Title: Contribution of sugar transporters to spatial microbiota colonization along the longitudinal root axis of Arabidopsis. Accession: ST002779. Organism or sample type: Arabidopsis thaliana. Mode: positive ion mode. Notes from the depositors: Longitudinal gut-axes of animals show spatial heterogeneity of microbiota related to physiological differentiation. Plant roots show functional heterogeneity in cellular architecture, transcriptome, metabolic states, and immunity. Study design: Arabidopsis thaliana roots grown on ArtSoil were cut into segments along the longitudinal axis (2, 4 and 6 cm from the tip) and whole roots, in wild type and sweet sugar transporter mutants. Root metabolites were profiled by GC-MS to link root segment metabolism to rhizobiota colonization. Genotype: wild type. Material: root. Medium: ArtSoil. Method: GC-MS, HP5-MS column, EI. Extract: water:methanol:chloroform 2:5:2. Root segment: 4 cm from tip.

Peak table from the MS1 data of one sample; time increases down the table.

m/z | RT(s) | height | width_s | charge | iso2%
117.073 | 753 | 6.3e3 | 2 | - | -
408.198 | 753 | 3.0e3 | 2 | 1 | 23
103.056 | 753 | 4.2e3 | 5 | 1 | 11
305.140 | 753 | 2.7e3 | 2 | - | -
451.077 | 754 | 1.0e4 | 2 | 1 | 25
307.155 | 754 | 2.5e3 | 2 | 1 | -
221.083 | 754 | 2.7e3 | 6 | - | -
197.131 | 756 | 7.2e3 | 2 | 1 | -
212.155 | 756 | 4.1e3 | 2 | - | -
155.085 | 756 | 3.9e3 | 2 | - | -
174.113 | 757 | 6.5e3 | 2 | 1 | 11
155.085 | 759 | 5.1e3 | 2 | - | -
197.132 | 759 | 7.1e3 | 2 | 1 | -
212.155 | 759 | 3.9e3 | 2 | 1 | -
103.057 | 762 | 9.7e3 | 2 | 1 | -
189.076 | 762 | 5.6e3 | 2 | 1 | -
307.157 | 762 | 1.1e4 | 2 | 1 | 18
117.037 | 762 | 3.0e3 | 2 | - | -
277.145 | 762 | 2.8e3 | 2 | - | -
129.037 | 762 | 3.3e3 | 3 | - | -
204.099 | 762 | 3.0e3 | 3 | - | -
130.066 | 765 | 3.6e3 | 14 | - | -
139.068 | 765 | 3.5e3 | 3 | - | -
74.046 | 765 | 7.6e3 | 5 | - | -
157.085 | 765 | 7.3e3 | 3 | - | -
83.061 | 765 | 6.9e3 | 3 | - | -
229.119 | 765 | 5.0e3 | 2 | - | -
158.070 | 765 | 4.7e3 | 3 | - | -
90.073 | 765 | 3.7e3 | 3 | - | -
220.095 | 765 | 3.5e3 | 2 | - | -
155.100 | 765 | 1.0e4 | 3 | - | -
84.045 | 765 | 8.7e3 | 3 | - | -
116.053 | 765 | 6.1e3 | 3 | - | -
131.073 | 765 | 6.0e3 | 3 | - | -
268.082 | 766 | 1.3e4 | 2 | 1 | 12
261.166 | 767 | 2.9e3 | 2 | - | -
277.198 | 767 | 2.1e4 | 2 | 1 | 6
292.221 | 767 | 9.3e3 | 2 | 1 | 6
221.134 | 767 | 5.1e3 | 2 | - | -
101.041 | 767 | 2.5e3 | 2 | - | -
129.039 | 767 | 1.6e4 | 1 | - | -
306.150 | 767 | 5.9e3 | 1 | - | -
217.106 | 767 | 5.8e3 | 2 | - | -
288.121 | 767 | 5.5e3 | 2 | 1 | -
155.047 | 768 | 7.4e3 | 2 | - | -
110.021 | 768 | 3.0e3 | 2 | 1 | -
275.159 | 768 | 3.9e3 | 1 | 1 | -
322.140 | 769 | 3.1e3 | 3 | - | -
83.084 | 770 | 4.3e3 | 2 | - | -
231.122 | 770 | 4.0e3 | 2 | - | -
81.070 | 770 | 3.7e3 | 2 | - | -
109.101 | 770 | 3.1e3 | 2 | - | -
82.074 | 770 | 3.0e3 | 2 | - | -
180.187 | 770 | 2.4e3 | 2 | 1 | -
97.101 | 770 | 2.2e4 | 2 | 1 | -
69.070 | 770 | 5.5e3 | 2 | - | -
123.117 | 770 | 5.4e3 | 2 | - | -
137.132 | 770 | 4.2e3 | 2 | - | -
95.085 | 770 | 2.7e3 | 2 | - | -
67.054 | 770 | 2.6e3 | 3 | - | -
160.078 | 770 | 5.1e3 | 2 | - | -
189.076 | 770 | 4.7e3 | 2 | - | -
299.085 | 770 | 2.6e3 | 2 | - | -
277.147 | 770 | 5.0e3 | 2 | - | -
321.135 | 770 | 2.9e3 | 2 | - | -
245.101 | 771 | 3.3e3 | 2 | - | -
232.119 | 771 | 3.3e3 | 2 | - | -
345.135 | 771 | 3.0e3 | 2 | - | -
309.133 | 772 | 4.7e3 | 2 | 1 | -
174.113 | 772 | 2.7e3 | 4 | - | -
307.156 | 773 | 2.6e3 | 2 | 1 | -
272.148 | 773 | 3.9e3 | 2 | - | -
72.039 | 774 | 2.5e3 | 2 | - | -
149.053 | 774 | 2.0e4 | 2 | - | -
129.036 | 774 | 1.7e4 | 1 | - | -
117.036 | 774 | 1.7e4 | 2 | 1 | 12
133.014 | 774 | 1.3e4 | 2 | - | -
243.121 | 774 | 1.3e4 | 1 | 1 | -
143.056 | 774 | 1.2e4 | 1 | - | -
171.083 | 774 | 1.2e4 | 2 | 1 | -
133.046 | 774 | 1.1e4 | 2 | - | -
103.055 | 774 | 1.0e4 | 2 | 1 | -
81.033 | 774 | 8.6e3 | 1 | - | -
103.020 | 774 | 8.5e3 | 2 | 1 | -
155.053 | 774 | 8.3e3 | 1 | - | -
161.063 | 774 | 7.1e3 | 1 | 1 | -
69.031 | 774 | 6.8e3 | 2 | - | -
317.140 | 774 | 6.6e3 | 1 | 1 | -
101.034 | 774 | 6.4e3 | 1 | - | -
142.080 | 774 | 6.4e3 | 1 | - | -
130.067 | 774 | 5.3e3 | 2 | - | -
75.104 | 774 | 5.3e3 | 62 | - | -
260.126 | 774 | 4.6e3 | 1 | - | -
116.028 | 774 | 4.4e3 | 1 | - | -
113.041 | 774 | 4.3e3 | 2 | - | -
61.011 | 774 | 4.2e3 | 2 | - | -
332.163 | 774 | 4.1e3 | 2 | - | -
169.068 | 774 | 3.8e3 | 2 | - | -
221.087 | 774 | 3.3e3 | 2 | - | -
220.104 | 774 | 2.9e3 | 2 | - | -
116.059 | 774 | 2.9e3 | 2 | - | -
273.099 | 774 | 2.8e3 | 1 | - | -
305.140 | 774 | 2.6e3 | 2 | - | -
207.098 | 774 | 2.6e3 | 1 | - | -
215.091 | 774 | 2.5e3 | 1 | - | -
157.068 | 774 | 2.5e3 | 1 | - | -
245.106 | 775 | 4.5e3 | 2 | - | -
89.041 | 775 | 3.7e3 | 2 | 1 | -
127.053 | 775 | 3.5e3 | 1 | - | -
183.047 | 775 | 3.4e3 | 1 | - | -
150.053 | 775 | 3.1e3 | 2 | - | -
100.075 | 777 | 5.5e3 | 6 | - | -
207.032 | 777 | 1.2e4 | 2 | 1 | 17
295.102 | 777 | 9.6e3 | 2 | 1 | 19
281.050 | 777 | 8.9e3 | 2 | 1 | 17
341.016 | 777 | 5.6e3 | 2 | - | -
326.966 | 777 | 3.2e3 | 2 | 1 | 20
369.119 | 778 | 5.1e3 | 2 | 1 | -
191.091 | 778 | 6.8e3 | 2 | 1 | -
157.070 | 778 | 3.3e3 | 1 | - | -
217.107 | 778 | 1.0e4 | 2 | 1 | -
155.084 | 780 | 6.2e3 | 6 | - | -
212.155 | 780 | 6.1e3 | 3 | 1 | -
197.132 | 780 | 1.2e4 | 6 | 1 | -
153.069 | 780 | 2.8e3 | 4 | - | -
127.026 | 781 | 3.3e3 | 8 | - | -
131.083 | 783 | 2.9e3 | 2 | - | -
117.072 | 784 | 5.5e3 | 2 | - | -
98.017 | 787 | 3.6e3 | 2 | - | -
156.177 | 787 | 3.0e3 | 1 | - | -
63.023 | 788 | 1.8e4 | 2 | - | -
185.071 | 788 | 1.7e4 | 2 | - | -
160.076 | 788 | 1.4e4 | 2 | - | -
142.055 | 788 | 1.1e4 | 2 | - | -
62.015 | 788 | 1.0e4 | 2 | - | -
159.068 | 788 | 8.9e3 | 2 | - | -
88.027 | 788 | 8.2e3 | 2 | - | -
90.043 | 788 | 8.1e3 | 2 | - | -
115.044 | 788 | 7.9e3 | 2 | - | -
126.033 | 788 | 7.8e3 | 2 | - | -
145.053 | 788 | 7.6e3 | 2 | - | -
61.010 | 788 | 6.9e3 | 2 | - | -
87.022 | 788 | 6.9e3 | 2 | - | -
140.050 | 788 | 6.7e3 | 2 | - | -
104.054 | 788 | 6.2e3 | 2 | - | -
113.040 | 788 | 6.0e3 | 2 | - | -
93.040 | 788 | 5.9e3 | 2 | - | -
64.023 | 788 | 5.4e3 | 3 | - | -
65.037 | 788 | 3.9e3 | 2 | - | -
207.034 | 788 | 3.7e3 | 3 | 1 | -
170.062 | 788 | 3.2e3 | 2 | - | -
161.081 | 788 | 3.1e3 | 2 | 1 | -
175.059 | 788 | 2.9e3 | 2 | - | -
72.039 | 788 | 2.8e3 | 3 | - | -
151.041 | 788 | 2.7e3 | 2 | - | -
153.045 | 788 | 2.0e4 | 2 | - | -
243.123 | 788 | 1.8e4 | 2 | 1 | 13
131.036 | 788 | 1.8e4 | 3 | - | -
133.049 | 788 | 1.6e4 | 2 | - | -
78.036 | 788 | 1.5e4 | 2 | - | -
206.107 | 788 | 1.5e4 | 2 | - | -
143.059 | 788 | 1.2e4 | 2 | - | -
133.014 | 788 | 1.1e4 | 2 | - | -
131.066 | 788 | 1.1e4 | 2 | - | -
203.092 | 788 | 1.1e4 | 2 | - | -
317.142 | 788 | 1.0e4 | 2 | 1 | -
333.164 | 788 | 1.0e4 | 2 | - | -
144.047 | 788 | 1.0e4 | 2 | - | -
114.039 | 788 | 9.5e3 | 2 | - | -
99.020 | 788 | 7.8e3 | 2 | - | -
229.107 | 788 | 7.2e3 | 2 | - | -
158.066 | 788 | 6.3e3 | 2 | - | -
207.104 | 788 | 6.1e3 | 2 | - | -
306.148 | 788 | 5.2e3 | 2 | - | -
119.058 | 788 | 4.0e3 | 2 | - | -
105.050 | 788 | 3.2e3 | 1 | - | -
80.013 | 788 | 2.5e3 | 2 | - | -
277.147 | 788 | 1.8e4 | 2 | 1 | 17
191.090 | 788 | 1.8e4 | 2 | 1 | 9
221.087 | 788 | 6.7e3 | 2 | - | -
422.216 | 788 | 6.6e3 | 2 | 1 | 22
291.126 | 788 | 4.6e3 | 2 | 1 | 23
334.163 | 788 | 4.6e3 | 2 | 1 | -
305.141 | 788 | 3.3e3 | 2 | - | -
395.191 | 788 | 3.3e3 | 2 | 1 | 23
86.016 | 788 | 3.2e3 | 2 | - | -
81.034 | 788 | 3.1e3 | 2 | - | -
175.113 | 789 | 2.7e3 | 2 | - | -
174.113 | 789 | 1.5e4 | 2 | - | -
221.084 | 791 | 1.1e4 | 2 | 1 | 14
651.144 | 791 | 9.1e3 | 2 | 1 | 50
400.984 | 791 | 6.5e3 | 2 | 1 | 35
475.003 | 791 | 6.4e3 | 2 | 1 | 34
355.074 | 791 | 3.8e3 | 2 | - | -
341.018 | 791 | 3.8e3 | 2 | - | -
458.972 | 791 | 3.4e3 | 2 | 1 | -
563.073 | 791 | 2.6e3 | 1 | - | -
281.051 | 792 | 3.4e3 | 2 | - | -
489.055 | 792 | 2.6e3 | 2 | 1 | 44
127.030 | 792 | 3.4e3 | 3 | - | -
